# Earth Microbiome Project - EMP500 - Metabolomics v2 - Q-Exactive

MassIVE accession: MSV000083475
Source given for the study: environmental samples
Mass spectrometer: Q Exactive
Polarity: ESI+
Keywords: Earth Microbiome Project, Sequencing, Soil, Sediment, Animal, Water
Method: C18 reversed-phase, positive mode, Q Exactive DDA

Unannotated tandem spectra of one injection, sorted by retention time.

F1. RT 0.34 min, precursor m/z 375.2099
140.068 193
155.068 237
171.063 542
258.131 999

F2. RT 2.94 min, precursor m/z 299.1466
92.996 31
253.194 37
255.096 277
279.327 35
299.146 999

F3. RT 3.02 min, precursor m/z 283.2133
70.065 999
112.087 554

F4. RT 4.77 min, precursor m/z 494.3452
391.282 397
407.276 999
435.270 246
494.346 414

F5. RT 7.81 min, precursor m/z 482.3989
95.086 15
194.117 33
206.118 49
355.226 98
356.228 322
384.335 18
482.399 999

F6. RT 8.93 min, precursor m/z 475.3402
181.083 88
195.099 153
208.885 53
303.229 999
304.796 57
466.905 62

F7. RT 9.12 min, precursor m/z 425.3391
95.086 102
109.101 117
112.148 66
121.101 63
147.159 60
162.816 66
425.338 999

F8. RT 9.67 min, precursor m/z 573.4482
104.859 40
147.037 44
162.062 41
291.192 110
293.210 114
319.224 571
500.860 46
573.448 999

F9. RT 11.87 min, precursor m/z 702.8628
90.977 552
158.964 565
226.952 999
294.940 47
362.928 159
613.023 45
701.358 42

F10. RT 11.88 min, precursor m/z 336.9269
64.978 999
200.952 138

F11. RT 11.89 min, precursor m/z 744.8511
64.978 647
90.977 72
128.005 62
200.952 999
243.904 57
303.273 81
336.926 295
404.914 98

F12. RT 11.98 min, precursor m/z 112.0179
70.942 999
88.004 49
88.952 750
89.002 894
98.007 441
106.963 221

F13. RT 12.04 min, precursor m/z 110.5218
72.937 42
77.999 161
87.004 999
88.004 196
90.948 41
96.009 62
97.010 83

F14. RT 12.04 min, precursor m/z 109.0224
67.935 791
72.937 64
77.001 110
86.006 999
90.948 45
95.012 113

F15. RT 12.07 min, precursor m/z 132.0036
62.929 356
72.937 999
73.029 44
88.004 305
89.002 122
90.903 267
90.948 774
97.009 197
98.007 71
99.003 321
108.958 260
113.964 739
115.964 54
121.966 331
122.019 619
